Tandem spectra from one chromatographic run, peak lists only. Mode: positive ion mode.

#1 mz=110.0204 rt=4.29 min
mass_to_charge = [56.9655,77.9992,79.0184,86.0068,87.0045,88.0044,88.0236,96.0097,97.0098]
RelativeIntensity = [13,5,20,4,100,6,17,14,5]

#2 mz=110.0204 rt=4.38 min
mass_to_charge = [56.9655,69.0452,77.9992,79.0183,86.0068,87.0044,88.0045,88.0235,96.0096,97.0098]
RelativeIntensity = [13,4,4,22,3,100,7,17,19,8]

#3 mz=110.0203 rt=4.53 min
mass_to_charge = [56.9655,77.9992,79.0183,86.0070,87.0044,88.0047,88.0235,96.0096,97.0098]
RelativeIntensity = [12,7,21,5,100,6,18,13,6]

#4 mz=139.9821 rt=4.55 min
mass_to_charge = [80.9456,81.0703,95.0860,98.9560,98.9845,100.0760,114.9708,115.9702,116.9662,117.9662,123.0804,139.9819]
RelativeIntensity = [13,3,21,4,32,5,4,8,100,8,10,70]

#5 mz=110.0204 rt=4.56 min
mass_to_charge = [56.9655,77.9992,79.0183,86.0068,87.0045,88.0045,88.0235,96.0096,97.0098]
RelativeIntensity = [13,7,19,6,100,5,14,13,5]

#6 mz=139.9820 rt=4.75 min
mass_to_charge = [80.9455,81.0705,95.0859,98.9557,98.9844,100.0762,114.9713,115.9702,116.9663,117.9659,123.0805,127.0500,139.9819]
RelativeIntensity = [15,3,24,6,35,5,5,8,100,7,8,4,66]

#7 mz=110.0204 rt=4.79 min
mass_to_charge = [56.9655,69.0453,77.9993,79.0184,86.0067,87.0044,88.0046,88.0235,96.0096,97.0096]
RelativeIntensity = [16,4,6,31,7,100,7,19,14,9]

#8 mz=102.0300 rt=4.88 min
mass_to_charge = [56.9655,58.0295,60.0450,79.0183,88.0235,100.0760]
RelativeIntensity = [7,4,3,3,3,100]

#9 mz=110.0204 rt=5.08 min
mass_to_charge = [56.9655,77.9991,79.0183,86.0068,87.0044,88.0046,88.0236,96.0096,97.0098]
RelativeIntensity = [13,6,19,5,100,7,16,15,7]

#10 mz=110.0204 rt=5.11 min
mass_to_charge = [56.9655,77.9993,79.0184,86.0070,87.0045,88.0047,88.0235,96.0096,97.0098]
RelativeIntensity = [17,5,28,4,100,6,22,18,7]

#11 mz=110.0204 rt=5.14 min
mass_to_charge = [56.9655,77.9992,79.0183,86.0067,87.0044,88.0046,88.0235,96.0096,97.0097]
RelativeIntensity = [14,6,20,4,100,6,15,14,6]

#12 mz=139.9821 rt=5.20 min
mass_to_charge = [67.0549,80.9455,81.0705,95.0494,95.0859,98.9557,98.9845,100.0759,114.9707,115.9703,116.9662,117.9662,123.0805,139.9819]
RelativeIntensity = [3,13,5,3,21,5,34,5,4,8,100,7,8,63]

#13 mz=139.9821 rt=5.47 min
mass_to_charge = [67.0548,80.9455,81.0704,95.0859,98.9557,98.9845,100.0759,115.9701,116.9663,117.9662,123.0803,137.9865,139.9819]
RelativeIntensity = [4,15,4,26,5,34,5,7,100,5,9,3,72]

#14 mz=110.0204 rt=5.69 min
mass_to_charge = [56.9655,77.9992,79.0183,86.0068,87.0044,88.0045,88.0235,96.0096,97.0099]
RelativeIntensity = [13,5,22,6,100,6,18,15,9]

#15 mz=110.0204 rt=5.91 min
mass_to_charge = [56.9655,77.9992,79.0184,86.0069,87.0045,88.0046,88.0235,96.0097,97.0099]
RelativeIntensity = [16,5,24,5,100,8,21,13,8]

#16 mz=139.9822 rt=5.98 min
mass_to_charge = [80.9456,81.0704,95.0860,98.9557,98.9845,100.0759,114.9713,115.9701,116.9663,117.9659,123.0804,139.9819]
RelativeIntensity = [13,3,19,6,31,4,5,8,100,7,9,71]

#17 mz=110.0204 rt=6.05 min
mass_to_charge = [56.9655,77.9993,79.0183,86.0068,87.0044,88.0046,88.0235,96.0096,97.0098]
RelativeIntensity = [13,7,21,5,100,5,16,14,6]

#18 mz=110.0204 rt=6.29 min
mass_to_charge = [56.9655,77.9992,79.0184,86.0068,87.0044,88.0046,88.0235,96.0097,97.0098]
RelativeIntensity = [14,6,24,4,100,6,16,14,7]

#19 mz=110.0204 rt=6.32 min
mass_to_charge = [56.9656,77.9993,79.0184,86.0069,87.0045,88.0046,88.0236,96.0097,97.0099]
RelativeIntensity = [14,5,22,5,100,7,18,15,8]

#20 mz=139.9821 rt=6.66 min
mass_to_charge = [80.9455,81.0704,95.0859,98.9559,98.9845,100.0760,114.9710,115.9702,116.9663,117.9661,123.0805,139.9819]
RelativeIntensity = [10,4,16,6,32,5,4,9,100,7,7,67]

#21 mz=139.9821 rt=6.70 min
mass_to_charge = [67.0549,80.9456,81.0703,95.0859,98.9562,98.9845,100.0760,114.9712,115.9702,116.9663,117.9661,123.0805,139.9819]
RelativeIntensity = [4,13,4,21,5,33,4,5,7,100,8,9,69]

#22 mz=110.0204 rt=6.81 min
mass_to_charge = [56.9655,77.9993,79.0184,86.0070,87.0045,88.0046,88.0236,96.0097,97.0099]
RelativeIntensity = [16,6,25,3,100,7,22,12,8]

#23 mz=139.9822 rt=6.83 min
mass_to_charge = [67.0549,79.0217,80.9455,81.0702,95.0859,98.9558,98.9845,100.0760,114.9711,115.9703,116.9662,117.9661,123.0805,139.9819]
RelativeIntensity = [4,3,13,5,18,5,31,4,4,7,100,7,8,66]

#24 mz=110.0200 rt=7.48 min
mass_to_charge = [56.9656,77.9993,79.0184,86.0068,87.0045,88.0046,88.0235,96.0097,97.0098]
RelativeIntensity = [14,5,23,6,100,8,20,14,7]

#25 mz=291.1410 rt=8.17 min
mass_to_charge = [157.0832,158.0869,291.1406]
RelativeIntensity = [16,1,100]

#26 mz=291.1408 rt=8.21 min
mass_to_charge = [157.0833,158.0867,166.0963,291.1407]
RelativeIntensity = [18,1,1,100]

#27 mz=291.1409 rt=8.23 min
mass_to_charge = [124.0868,157.0833,158.0867,291.1406]
RelativeIntensity = [1,23,2,100]

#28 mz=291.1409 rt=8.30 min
mass_to_charge = [157.0832,158.0867,291.1406]
RelativeIntensity = [48,3,100]

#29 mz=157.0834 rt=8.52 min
mass_to_charge = [59.0498,113.9640,131.9750,157.0834]
RelativeIntensity = [10,11,2,100]

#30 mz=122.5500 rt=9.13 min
mass_to_charge = [56.9655,70.0131,79.0183,88.0235,97.0287]
RelativeIntensity = [33,10,100,79,5]

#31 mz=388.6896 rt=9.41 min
mass_to_charge = [70.0657,120.0807,121.0843,167.0924,168.0956,188.0702,229.0962,264.1453,285.0866]
RelativeIntensity = [4,95,5,100,5,26,4,5,3]

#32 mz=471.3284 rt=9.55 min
mass_to_charge = [86.0969,87.1002,101.0710,185.1644,213.1600,214.1542,225.1228,226.1250,242.1493,243.1526,355.2323]
RelativeIntensity = [100,3,3,6,7,11,69,9,94,12,7]

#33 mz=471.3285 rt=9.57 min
mass_to_charge = [86.0968,87.1003,183.1124,185.1654,213.1590,214.1551,225.1228,226.1253,242.1492,243.1520,296.1963,355.2327]
RelativeIntensity = [97,3,3,8,5,17,76,9,100,14,4,10]

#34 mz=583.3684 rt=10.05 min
mass_to_charge = [86.0968,157.1333,158.1369,183.1488,184.1538,185.1279,186.1311,211.1434,312.1275,329.1571,425.2119,500.3522,522.2608,539.2904]
RelativeIntensity = [49,100,7,47,6,65,6,7,8,6,9,7,16,6]

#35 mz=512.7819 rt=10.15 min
mass_to_charge = [112.0868,125.0960,175.1187,180.1016,181.0856,182.0885,327.1946,336.1965,358.1925,367.1959,374.7029,383.2107,383.7093,453.2681]
RelativeIntensity = [16,8,14,7,100,15,5,6,14,5,5,5,5,5]

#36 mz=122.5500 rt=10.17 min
mass_to_charge = [56.9655,70.0132,79.0184,88.0236,97.0289,104.0708]
RelativeIntensity = [29,13,100,71,4,4]

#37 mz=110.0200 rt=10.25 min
mass_to_charge = [56.9656,67.0550,69.0454,77.9991,79.0184,86.0069,87.0045,88.0046,88.0235,96.0097,97.0098]
RelativeIntensity = [7,4,4,5,8,5,100,9,10,15,8]

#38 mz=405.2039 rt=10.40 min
mass_to_charge = [58.0658,107.0859,125.0960,135.0804,153.0905,163.0750,181.0855,182.0890,198.1124]
RelativeIntensity = [3,9,6,18,6,7,100,12,10]

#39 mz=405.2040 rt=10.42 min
mass_to_charge = [95.0860,107.0856,125.0959,135.0804,153.0906,163.0751,181.0855,182.0896,198.1126]
RelativeIntensity = [3,8,7,18,7,5,100,13,8]

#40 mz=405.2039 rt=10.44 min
mass_to_charge = [58.0659,107.0857,125.0960,135.0803,153.0903,163.0751,180.1016,181.0855,182.0889,198.1118]
RelativeIntensity = [4,3,7,18,9,10,8,100,13,8]

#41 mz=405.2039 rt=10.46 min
mass_to_charge = [107.0856,125.0961,135.0804,153.0905,163.0743,181.0855,182.0889,198.1116]
RelativeIntensity = [6,7,18,7,7,100,8,6]

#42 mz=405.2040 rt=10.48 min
mass_to_charge = [58.0659,107.0854,125.0960,135.0803,153.0907,163.0744,181.0856,182.0891,198.1126]
RelativeIntensity = [3,4,7,23,9,4,100,10,8]

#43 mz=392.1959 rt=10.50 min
mass_to_charge = [107.0854,125.0958,127.0327,135.0804,149.0230,153.0908,181.0855,182.0887,186.1056,198.1123]
RelativeIntensity = [8,6,9,17,17,8,100,11,18,8]

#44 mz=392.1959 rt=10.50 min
mass_to_charge = [107.0857,109.1013,125.0961,127.0319,135.0803,149.0233,153.0905,163.0747,181.0854,182.0888,186.1055]
RelativeIntensity = [7,5,11,10,20,18,9,7,100,12,20]

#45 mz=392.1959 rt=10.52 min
mass_to_charge = [107.0858,109.1012,125.0959,127.0327,135.0803,149.0233,153.0908,163.0750,181.0855,182.0889,186.1058,198.1122]
RelativeIntensity = [6,3,6,7,16,11,9,8,100,12,19,9]

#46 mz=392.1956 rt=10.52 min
mass_to_charge = [107.0856,125.0959,127.0323,135.0804,149.0230,153.0906,181.0854,182.0891,186.1058,198.1121]
RelativeIntensity = [6,8,7,19,11,10,100,14,17,9]

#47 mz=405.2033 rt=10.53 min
mass_to_charge = [58.0658,107.0858,125.0957,135.0802,153.0902,163.0750,181.0854,182.0890,198.1121]
RelativeIntensity = [6,3,5,23,5,5,100,5,11]

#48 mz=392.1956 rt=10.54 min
mass_to_charge = [125.0959,127.0327,135.0804,149.0229,153.0908,163.0747,181.0856,182.0889,186.1053,198.1122]
RelativeIntensity = [9,10,18,12,8,4,100,12,20,9]

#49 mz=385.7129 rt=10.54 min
mass_to_charge = [70.0657,107.0858,125.0960,135.0801,153.0909,158.0922,163.0758,175.1187,181.0856,182.0898,198.1118]
RelativeIntensity = [7,4,5,17,4,3,3,3,100,8,10]

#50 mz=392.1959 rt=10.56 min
mass_to_charge = [107.0853,127.0320,135.0804,149.0228,153.0908,181.0855,182.0885,186.1057,198.1120]
RelativeIntensity = [7,8,18,21,9,100,9,16,4]

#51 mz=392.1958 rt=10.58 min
mass_to_charge = [71.0862,107.0856,125.0960,127.0319,135.0799,149.0231,150.0264,153.0905,163.0748,181.0854,182.0894,186.1054,198.1117]
RelativeIntensity = [4,5,6,5,19,41,3,4,4,100,10,12,9]

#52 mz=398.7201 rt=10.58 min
mass_to_charge = [70.0657,107.0855,125.0958,135.0801,153.0909,158.0919,175.1185,181.0854,182.0885,198.1121]
RelativeIntensity = [4,6,7,19,10,6,5,100,11,21]

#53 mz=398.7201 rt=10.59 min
mass_to_charge = [70.0658,125.0960,135.0802,153.0905,158.0916,175.1184,181.0855,182.0887,198.1116]
RelativeIntensity = [8,9,17,10,4,9,100,11,22]

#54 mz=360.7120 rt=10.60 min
mass_to_charge = [70.0659,107.0857,109.1009,125.0961,135.0804,153.0912,158.0917,175.1182,181.0855,182.0884]
RelativeIntensity = [4,5,4,9,17,5,3,19,100,9]

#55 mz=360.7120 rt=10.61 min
mass_to_charge = [70.0656,92.0455,107.0855,109.1010,112.0872,125.0957,135.0802,175.1189,181.0856,182.0889,189.0291,351.2008]
RelativeIntensity = [5,4,5,10,3,4,19,20,100,6,3,4]

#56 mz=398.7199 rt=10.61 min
mass_to_charge = [107.0860,125.0960,135.0804,153.0906,158.0923,175.1187,181.0856,182.0892,198.1120]
RelativeIntensity = [5,11,22,9,5,5,100,5,21]

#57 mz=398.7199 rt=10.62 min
mass_to_charge = [107.0858,125.0958,135.0801,153.0908,158.0917,175.1186,181.0855,182.0893,198.1121]
RelativeIntensity = [4,8,20,10,3,5,100,13,20]

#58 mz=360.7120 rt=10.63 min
mass_to_charge = [70.0656,107.0857,109.1017,112.0868,125.0963,133.0652,135.0802,153.0907,163.0750,175.1185,181.0854,182.0890]
RelativeIntensity = [5,6,5,5,3,4,29,6,5,26,100,5]

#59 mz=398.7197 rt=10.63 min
mass_to_charge = [135.0805,153.0906,163.0750,175.1186,181.0854,182.0891,198.1116]
RelativeIntensity = [13,13,4,5,100,12,17]

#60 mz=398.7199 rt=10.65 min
mass_to_charge = [107.0857,125.0959,135.0799,153.0903,158.0917,175.1185,181.0855,182.0887,198.1117]
RelativeIntensity = [4,11,18,4,4,4,100,14,18]

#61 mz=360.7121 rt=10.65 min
mass_to_charge = [70.0658,95.0859,107.0494,107.0857,121.0650,125.0960,133.0647,135.0803,163.0753,175.1186,181.0854,182.0897,219.8431,351.2014]
RelativeIntensity = [5,3,3,6,3,5,4,17,4,25,100,11,3,4]

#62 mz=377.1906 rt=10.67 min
mass_to_charge = [58.0658,60.0818,95.0862,119.0855,125.0959,135.0802,153.0903,163.0748,181.0854,182.0889,185.0975,197.0801,198.1120]
RelativeIntensity = [4,3,4,3,3,23,4,3,100,9,9,4,8]

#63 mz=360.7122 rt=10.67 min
mass_to_charge = [60.0565,67.0550,70.0657,95.0859,109.1014,133.0642,135.0801,153.0904,158.0919,163.0750,175.1183,181.0856,182.0878,192.1010]
RelativeIntensity = [4,4,5,5,6,5,23,6,6,7,21,100,11,5]

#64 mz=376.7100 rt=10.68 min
mass_to_charge = [60.0814,95.0863,97.0288,107.0856,125.0961,127.0324,135.0801,153.0910,163.0750,181.0855,182.0883,185.0974,197.0802,198.1125]
RelativeIntensity = [4,4,4,10,10,4,27,9,4,100,10,15,4,9]

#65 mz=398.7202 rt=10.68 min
mass_to_charge = [125.0960,135.0804,153.0906,158.0926,175.1182,181.0857,182.0890,198.1121,199.1173]
RelativeIntensity = [10,20,4,3,10,100,13,15,3]

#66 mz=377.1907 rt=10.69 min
mass_to_charge = [92.0399,95.0856,125.0962,127.0327,135.0803,153.0908,163.0738,181.0855,182.0887,185.0977,197.0802,198.1118]
RelativeIntensity = [5,3,5,3,19,10,4,100,5,11,13,5]

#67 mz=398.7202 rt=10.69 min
mass_to_charge = [70.0658,92.0403,125.0961,135.0802,153.0914,158.0914,175.1189,181.0857,182.0903,198.1122]
RelativeIntensity = [4,4,10,22,3,5,3,100,4,15]

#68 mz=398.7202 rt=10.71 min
mass_to_charge = [70.0656,107.0856,114.1019,125.0957,135.0802,153.0910,163.0752,181.0855,182.0889,198.1121]
RelativeIntensity = [5,4,3,5,16,6,4,100,6,19]

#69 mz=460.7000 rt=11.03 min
mass_to_charge = [70.0657,86.0969,100.1124,101.1158,173.0709,175.1184,201.0978,284.1376,343.1910]
RelativeIntensity = [3,5,100,3,9,28,69,10,5]

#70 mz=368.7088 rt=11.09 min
mass_to_charge = [107.0856,121.0652,125.0962,135.0804,153.0907,158.0920,163.0751,175.1183,181.0855,182.0895,198.1121]
RelativeIntensity = [8,3,4,20,9,4,3,12,100,13,9]

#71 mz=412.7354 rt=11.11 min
mass_to_charge = [70.0656,107.0855,112.0871,125.0958,135.0799,153.0906,181.0855,182.0891,198.1121]
RelativeIntensity = [4,5,4,9,23,12,100,17,26]

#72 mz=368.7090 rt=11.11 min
mass_to_charge = [70.0659,107.0856,125.0959,135.0803,153.0909,158.0915,175.1184,181.0853,182.0887,198.1119]
RelativeIntensity = [3,10,11,18,4,5,13,100,13,10]

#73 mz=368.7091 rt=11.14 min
mass_to_charge = [92.0458,107.0860,125.0963,135.0802,153.0911,161.0867,163.0748,175.1188,181.0856,182.0884,198.1122]
RelativeIntensity = [4,4,3,19,7,3,3,12,100,11,13]

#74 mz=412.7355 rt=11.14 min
mass_to_charge = [70.0656,107.0857,112.0870,125.0960,135.0801,153.0904,158.0920,175.1189,181.0855,182.0891,198.1126]
RelativeIntensity = [4,5,4,12,18,4,3,3,100,12,19]

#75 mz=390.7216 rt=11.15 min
mass_to_charge = [70.0659,112.0870,125.0961,135.0804,149.0226,151.0754,153.0903,158.0918,163.0740,175.1189,181.0854,182.0888,197.0805,198.1120]
RelativeIntensity = [5,4,13,22,5,6,14,5,4,20,100,13,12,26]

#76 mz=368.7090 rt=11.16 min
mass_to_charge = [92.0400,107.0855,112.0861,125.0964,135.0805,158.0920,163.0746,175.1184,181.0856,182.0882,198.1123,240.9859]
RelativeIntensity = [6,4,3,6,19,4,5,15,100,14,10,3]

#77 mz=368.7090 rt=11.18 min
mass_to_charge = [107.0856,125.0960,135.0802,153.0906,158.0923,163.0756,175.1184,181.0855,182.0890,198.1121]
RelativeIntensity = [7,9,17,9,3,4,8,100,10,10]

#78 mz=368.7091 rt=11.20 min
mass_to_charge = [107.0856,125.0959,135.0802,153.0906,158.0911,175.1185,181.0854,182.0887,198.1111]
RelativeIntensity = [6,7,26,9,4,13,100,13,14]

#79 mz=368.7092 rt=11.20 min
mass_to_charge = [70.0657,107.0856,125.0961,135.0803,153.0907,158.0919,163.0751,175.1186,181.0855,182.0885,198.1117]
RelativeIntensity = [4,7,8,24,9,5,5,10,100,9,13]

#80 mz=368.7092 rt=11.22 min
mass_to_charge = [92.0392,107.0855,121.0649,125.0965,135.0803,153.0904,158.0918,163.0749,175.1183,181.0855,182.0891,198.1120]
RelativeIntensity = [6,4,3,4,25,10,8,4,15,100,9,12]

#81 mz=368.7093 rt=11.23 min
mass_to_charge = [107.0857,125.0958,135.0802,153.0906,158.0920,163.0752,175.1189,181.0854,182.0891,198.1120]
RelativeIntensity = [3,5,25,5,5,3,12,100,10,10]

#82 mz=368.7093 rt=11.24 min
mass_to_charge = [92.0462,107.0856,125.0961,135.0804,153.0908,158.0918,175.1188,181.0857,182.0891,198.1120]
RelativeIntensity = [6,5,5,23,4,9,9,100,12,12]

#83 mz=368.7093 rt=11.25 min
mass_to_charge = [92.0463,107.0857,112.0873,125.0962,135.0803,153.0909,158.0924,175.1193,181.0856,182.0892,198.1125]
RelativeIntensity = [6,4,3,9,14,9,5,8,100,11,5]

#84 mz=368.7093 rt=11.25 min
mass_to_charge = [92.0460,107.0857,125.0960,135.0804,153.0905,158.0923,175.1187,181.0854,182.0885,198.1117]
RelativeIntensity = [9,5,11,25,9,5,11,100,8,8]

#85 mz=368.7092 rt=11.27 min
mass_to_charge = [70.0657,92.0465,107.0856,125.0959,135.0803,137.0597,153.0906,163.0743,175.1185,181.0855,182.0894,198.1118]
RelativeIntensity = [3,5,4,9,20,3,10,4,10,100,12,6]

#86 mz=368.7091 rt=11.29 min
mass_to_charge = [107.0855,125.0959,135.0800,153.0909,158.0919,163.0747,175.1182,181.0854,182.0882,198.1119]
RelativeIntensity = [6,5,26,13,4,3,11,100,10,11]

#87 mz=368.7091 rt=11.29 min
mass_to_charge = [107.0858,125.0957,135.0801,153.0906,158.0927,175.1180,181.0856,182.0888,198.1125]
RelativeIntensity = [5,6,24,11,3,13,100,12,10]

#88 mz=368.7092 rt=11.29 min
mass_to_charge = [70.0658,107.0855,125.0961,135.0803,153.0905,158.0920,163.0748,175.1182,181.0856,182.0887,198.1121]
RelativeIntensity = [4,6,10,31,11,6,5,16,100,13,13]

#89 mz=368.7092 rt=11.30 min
mass_to_charge = [107.0857,112.0872,125.0961,135.0804,153.0904,158.0924,175.1189,181.0855,182.0891,198.1124]
RelativeIntensity = [3,3,11,21,13,4,4,100,5,4]

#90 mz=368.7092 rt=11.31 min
mass_to_charge = [107.0857,125.0960,135.0802,153.0903,158.0922,175.1187,181.0854,182.0892,198.1124]
RelativeIntensity = [9,8,22,5,3,10,100,11,12]

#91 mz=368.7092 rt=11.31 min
mass_to_charge = [70.0657,92.0479,107.0857,125.0959,135.0799,153.0909,175.1186,181.0855,182.0886,198.1121]
RelativeIntensity = [4,3,3,12,21,10,12,100,15,13]

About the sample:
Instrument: Q Exactive
Preparation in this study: Purified compounds analysed on a Q Exactive mass spectrometer.
Method: Q Exactive
Run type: standard
Data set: Theonella swinhoei standards
